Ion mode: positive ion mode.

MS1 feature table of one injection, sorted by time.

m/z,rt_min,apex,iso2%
546.519,17.06,2.2e1,-
558.519,17.06,2.1e1,-
588.552,17.07,4.1e1,-
630.609,17.07,3.8e1,-
649.659,17.07,3.3e1,-
556.586,17.07,2.4e1,-
673.650,17.07,1.5e1,-
603.563,17.08,3.9e1,-
672.659,17.08,3.0e1,-
670.630,17.08,2.9e1,-
532.499,17.08,2.7e1,-
643.589,17.08,2.2e1,-
544.500,17.08,1.7e1,-
495.480,17.08,1.7e1,-
602.578,17.10,4.4e1,-
273.176,17.10,4.4e1,-
619.607,17.10,3.7e1,-
659.621,17.10,2.5e1,-
574.535,17.11,4.3e1,-
413.278,17.12,3.8e1,-
589.555,17.12,3.6e1,-
600.543,17.12,2.9e1,-
535.519,17.12,2.1e1,-
498.502,17.12,1.8e1,-
331.224,17.12,1.5e1,-
767.604,17.12,1.1e1,-
644.618,17.12,4.0e1,-
747.552,17.12,3.8e1,-
654.638,17.12,3.8e1,-
597.600,17.12,3.4e1,-
105.962,17.12,1.3e1,-
639.545,17.12,1.3e1,-
304.983,17.12,1.2e1,-
315.179,17.12,1.0e1,-
587.541,17.13,2.8e1,-
563.546,17.13,2.8e1,-
569.594,17.13,2.6e1,-
595.608,17.14,3.9e1,-
744.726,17.14,2.2e1,-
406.337,17.14,1.9e1,-
571.480,17.14,1.8e1,-
630.598,17.15,4.3e1,-
540.564,17.15,3.9e1,-
526.533,17.15,3.5e1,-
686.657,17.15,2.9e1,-
539.542,17.15,2.8e1,-
619.450,17.15,2.1e1,-
493.464,17.15,1.6e1,-
124.092,17.15,1.4e1,-
758.775,17.15,9.7e0,-
392.293,17.15,8.1e0,-
567.582,17.16,3.5e1,-
642.603,17.16,3.5e1,-
684.213,17.16,3.2e1,-
537.523,17.16,3.0e1,-
708.708,17.16,2.6e1,-
494.487,17.16,1.9e1,-
158.968,17.16,1.8e1,-
111.023,17.16,1.5e1,-
546.505,17.17,2.9e1,-
559.509,17.17,2.2e1,-
730.746,17.17,2.1e1,-
509.486,17.17,2.1e1,-
555.462,17.17,1.6e1,-
182.197,17.17,4.4e1,-
551.541,17.17,4.2e1,-
593.583,17.17,4.2e1,-
633.613,17.17,3.9e1,-
668.624,17.17,2.8e1,-
573.507,17.17,2.2e1,-
102.098,17.17,1.8e1,-
147.940,17.17,1.3e1,-
490.449,17.17,9.3e0,-
676.680,17.18,4.4e1,-
635.630,17.18,3.6e1,-
588.550,17.18,3.5e1,-
695.720,17.18,2.5e1,-
129.993,17.18,2.0e1,-
597.612,17.20,3.8e1,-
631.609,17.20,3.1e1,-
500.524,17.20,2.1e1,-
493.471,17.20,1.7e1,-
544.496,17.20,1.6e1,-
486.498,17.20,9.1e0,-
565.561,17.21,4.2e1,-
649.644,17.21,3.6e1,-
539.549,17.21,3.3e1,-
724.686,17.21,1.9e1,-
514.539,17.21,1.5e1,-
621.626,17.22,4.2e1,-
602.580,17.22,3.8e1,-
609.628,17.22,3.7e1,-
443.341,17.22,3.4e1,-
441.315,17.22,3.0e1,-
537.528,17.22,2.8e1,-
748.719,17.22,1.7e1,-
399.322,17.23,3.3e1,-
563.537,17.23,3.3e1,-
615.565,17.23,3.1e1,-
391.298,17.23,2.6e1,-
744.710,17.23,2.5e1,-
226.964,17.23,2.4e1,-
491.442,17.23,1.0e1,-
515.440,17.23,9.8e0,-
567.571,17.23,4.2e1,-
536.529,17.23,3.8e1,-
570.488,17.23,3.4e1,-
413.284,17.23,2.9e1,-
528.561,17.23,1.7e1,-
485.401,17.23,1.5e1,-
136.031,17.23,9.2e0,-
510.503,17.24,2.9e1,-
574.536,17.24,2.9e1,-
217.113,17.24,2.8e1,-
718.719,17.24,2.3e1,-
522.514,17.25,3.8e1,-
642.594,17.25,3.6e1,-
539.540,17.25,2.5e1,-
548.529,17.26,4.1e1,-
577.556,17.26,3.6e1,-
525.529,17.26,2.6e1,-
546.506,17.26,2.3e1,-
498.500,17.26,2.1e1,-
719.773,17.26,1.3e1,-
534.509,17.27,3.4e1,-
355.294,17.27,2.9e1,-
675.656,17.27,2.8e1,-
535.507,17.28,2.9e1,-
645.616,17.28,2.8e1,-
508.493,17.28,2.5e1,-
506.482,17.28,2.4e1,-
523.509,17.28,2.4e1,-
547.502,17.28,2.2e1,-
674.659,17.28,3.9e1,-
617.588,17.28,3.7e1,-
129.995,17.28,2.4e1,-
687.646,17.28,1.8e1,-
430.913,17.28,8.1e0,-
499.522,17.28,7.8e0,-
529.456,17.29,1.3e1,-
504.454,17.29,1.1e1,-
763.694,17.29,5.4e0,-
628.594,17.30,4.4e1,-
623.632,17.30,3.8e1,-
413.289,17.30,3.7e1,-
700.676,17.30,2.9e1,-
452.419,17.30,1.6e1,-
149.029,17.30,7.8e0,-
526.543,17.31,3.8e1,-
679.706,17.31,3.5e1,-
642.606,17.31,3.2e1,-
692.732,17.31,2.8e1,-
217.116,17.31,2.7e1,-
728.704,17.31,2.4e1,-
706.695,17.31,2.1e1,-
498.507,17.31,2.1e1,-
478.461,17.31,1.4e1,-
597.647,17.32,2.4e1,-
443.345,17.33,3.9e1,-
570.492,17.33,2.8e1,-
537.520,17.33,2.8e1,-
559.498,17.33,2.4e1,-
635.630,17.34,3.9e1,-
633.627,17.34,3.7e1,-
553.554,17.34,3.3e1,-
601.560,17.34,3.3e1,-
339.352,17.34,3.1e1,-
655.599,17.34,2.6e1,-
496.502,17.34,2.4e1,-
391.290,17.34,2.0e1,-
112.119,17.34,1.4e1,-
565.557,17.34,3.8e1,-
355.299,17.34,2.3e1,-
689.660,17.34,2.1e1,-
623.624,17.35,4.2e1,-
265.971,17.35,3.1e1,-
712.685,17.35,2.3e1,-
533.491,17.35,2.2e1,-
821.573,17.35,7.1e0,-
171.153,17.35,7.1e0,-
562.540,17.36,4.1e1,-
443.352,17.36,2.7e1,-
621.635,17.37,3.7e1,-
129.992,17.37,2.4e1,-
136.028,17.37,1.5e1,-
510.517,17.38,3.0e1,-
561.518,17.38,2.8e1,-
517.465,17.38,1.4e1,-
543.575,17.38,9.1e0,-
676.690,17.39,4.2e1,-
677.675,17.39,3.2e1,-
570.603,17.39,3.1e1,-
600.553,17.39,2.9e1,-
645.621,17.39,2.8e1,-
559.510,17.39,2.3e1,-
102.092,17.39,2.1e1,-
539.538,17.39,3.3e1,-
158.972,17.39,3.2e1,-
494.471,17.39,2.1e1,-
528.555,17.39,1.7e1,-
591.580,17.40,3.3e1,-
587.535,17.40,2.8e1,-
665.700,17.40,2.5e1,-
657.608,17.40,2.1e1,-
549.529,17.41,3.5e1,-
617.578,17.41,3.3e1,-
615.564,17.41,2.9e1,-
535.513,17.41,2.6e1,-
215.136,17.41,1.9e1,-
105.961,17.41,1.0e1,-
581.587,17.42,4.4e1,-
674.671,17.42,4.3e1,-
540.559,17.42,4.1e1,-
534.514,17.42,2.7e1,-
584.522,17.42,1.4e1,-
486.519,17.42,1.2e1,-
755.700,17.42,6.1e0,-
524.534,17.43,3.8e1,-
523.518,17.43,2.7e1,-
676.677,17.44,4.0e1,-
487.376,17.44,2.7e1,-
629.589,17.44,2.5e1,-
586.538,17.44,2.5e1,-
545.491,17.44,2.4e1,-
523.498,17.44,2.2e1,-
484.492,17.44,2.0e1,-
555.588,17.44,2.0e1,-
730.735,17.44,1.8e1,-
406.342,17.44,1.5e1,-
481.456,17.44,1.2e1,-
656.619,17.45,2.9e1,-
718.708,17.45,2.8e1,-
512.536,17.45,2.4e1,-
630.603,17.45,4.3e1,-
551.537,17.45,3.6e1,-
617.589,17.45,3.1e1,-
508.491,17.45,2.7e1,-
537.523,17.46,3.7e1,-
226.958,17.46,3.2e1,-
599.554,17.46,2.7e1,-
339.357,17.46,2.4e1,-
570.473,17.46,2.0e1,-
727.699,17.46,1.6e1,-
588.563,17.47,3.9e1,-
674.666,17.47,3.7e1,-
672.645,17.47,3.3e1,-
670.640,17.47,3.2e1,-
736.769,17.47,1.0e1,-
542.478,17.47,7.9e0,-
145.994,17.47,7.1e0,-
628.577,17.48,3.6e1,-
512.518,17.48,3.2e1,-
562.543,17.49,4.4e1,-
548.531,17.49,4.3e1,-
391.303,17.49,1.4e1,-
565.556,17.50,3.7e1,-
690.703,17.50,3.7e1,-
559.511,17.50,2.4e1,-
585.525,17.50,2.3e1,-
498.519,17.50,1.9e1,-
685.635,17.50,1.4e1,-
149.933,17.50,1.0e1,-
536.535,17.50,4.1e1,-
591.572,17.50,3.7e1,-
601.559,17.50,2.9e1,-
641.601,17.50,2.1e1,-
229.147,17.50,1.5e1,-
544.480,17.50,1.4e1,-
724.675,17.50,1.4e1,-
315.183,17.50,8.1e0,-
540.557,17.51,3.8e1,-
413.279,17.51,2.7e1,-
583.612,17.51,2.6e1,-
217.118,17.51,2.0e1,-
250.182,17.51,1.2e1,-
579.565,17.52,4.0e1,-
524.530,17.52,3.4e1,-
514.541,17.52,1.5e1,-
504.436,17.52,9.1e0,-
577.561,17.53,3.9e1,-
589.560,17.53,3.0e1,-
520.497,17.53,2.8e1,-
655.601,17.53,2.6e1,-
713.651,17.53,1.4e1,-
738.714,17.53,1.1e1,-
660.651,17.54,4.4e1,-
573.529,17.54,3.1e1,-
567.581,17.54,3.1e1,-
637.660,17.54,2.7e1,-
535.517,17.54,1.9e1,-
102.095,17.54,1.9e1,-
723.675,17.54,1.3e1,-
568.589,17.55,4.4e1,-
605.581,17.55,4.4e1,-
581.581,17.55,3.6e1,-
526.553,17.55,3.2e1,-
583.591,17.55,2.8e1,-
509.483,17.55,2.4e1,-
542.571,17.55,1.8e1,-
500.535,17.55,1.4e1,-
476.445,17.55,9.1e0,-
173.083,17.55,7.5e0,-
705.703,17.55,2.6e1,-
712.663,17.55,2.0e1,-
511.501,17.55,1.8e1,-
484.504,17.55,1.8e1,-
530.478,17.55,1.8e1,-
588.549,17.56,4.4e1,-
273.179,17.56,4.2e1,-
621.622,17.56,3.9e1,-
560.533,17.56,3.1e1,-
637.643,17.56,2.9e1,-
532.498,17.56,2.3e1,-
630.609,17.57,3.8e1,-
534.504,17.57,3.8e1,-
536.522,17.57,3.5e1,-
587.539,17.57,2.8e1,-
510.508,17.57,2.4e1,-
339.351,17.57,1.7e1,-
570.608,17.57,1.6e1,-
756.738,17.57,1.5e1,-
170.107,17.57,1.3e1,-
637.544,17.57,1.1e1,-
603.584,17.58,3.1e1,-
544.496,17.58,1.5e1,-
105.960,17.59,4.4e1,-
642.606,17.59,2.5e1,-
701.681,17.59,2.0e1,-
667.710,17.59,1.5e1,-
559.500,17.60,2.4e1,-
129.995,17.61,2.7e1,-
731.723,17.61,2.1e1,-
124.091,17.61,1.7e1,-
229.143,17.61,1.4e1,-
543.475,17.61,8.8e0,-
273.175,17.62,3.5e1,-
542.573,17.62,2.5e1,-
462.868,17.62,1.9e1,-
698.667,17.62,1.8e1,-
756.765,17.62,1.4e1,-
575.547,17.63,3.3e1,-
732.715,17.63,2.7e1,-
498.522,17.63,1.8e1,-
742.718,17.63,1.7e1,-
331.214,17.63,9.9e0,-
734.801,17.64,3.9e1,-
1006.773,17.64,1.9e1,-
938.784,17.64,1.7e1,-
619.601,17.65,3.4e1,-
633.622,17.65,3.0e1,-
530.842,17.65,2.7e1,-
673.631,17.65,2.3e1,-
478.442,17.65,1.0e1,-
770.855,17.66,4.2e1,-
565.567,17.66,3.6e1,-
524.528,17.66,3.0e1,-
631.597,17.66,2.7e1,-
669.638,17.66,2.2e1,-
673.896,17.66,2.2e1,-
598.848,17.66,1.4e1,-
588.552,17.66,4.2e1,-
574.548,17.66,3.8e1,-
469.940,17.66,3.6e1,-
548.531,17.66,3.0e1,-
838.854,17.66,2.9e1,-
597.628,17.66,2.8e1,-
583.596,17.66,2.8e1,-
522.519,17.66,2.6e1,-
326.888,17.66,2.4e1,-
603.566,17.67,3.7e1,-
601.549,17.67,3.5e1,-
656.613,17.67,3.2e1,-
600.558,17.67,2.9e1,-
497.503,17.67,1.0e1,-
607.604,17.68,4.0e1,-
602.576,17.68,3.8e1,-
524.534,17.68,3.3e1,-
609.631,17.68,3.2e1,-
670.642,17.68,3.0e1,-
738.725,17.68,1.5e1,-
229.147,17.68,1.3e1,-
617.585,17.69,3.8e1,-
783.774,17.69,1.1e1,-
689.556,17.69,1.1e1,-
593.584,17.70,4.3e1,-
577.554,17.70,3.4e1,-
704.713,17.70,2.9e1,-
700.668,17.70,2.7e1,-
517.452,17.70,1.2e1,-
1045.791,17.70,9.1e0,-
672.646,17.71,3.7e1,-
661.639,17.71,3.2e1,-
670.626,17.71,2.9e1,-
637.658,17.71,2.9e1,-
484.496,17.71,1.8e1,-
399.319,17.71,1.0e1,-
547.504,17.72,3.0e1,-
496.486,17.72,2.1e1,-
242.937,17.72,1.5e1,-
841.820,17.72,1.5e1,-
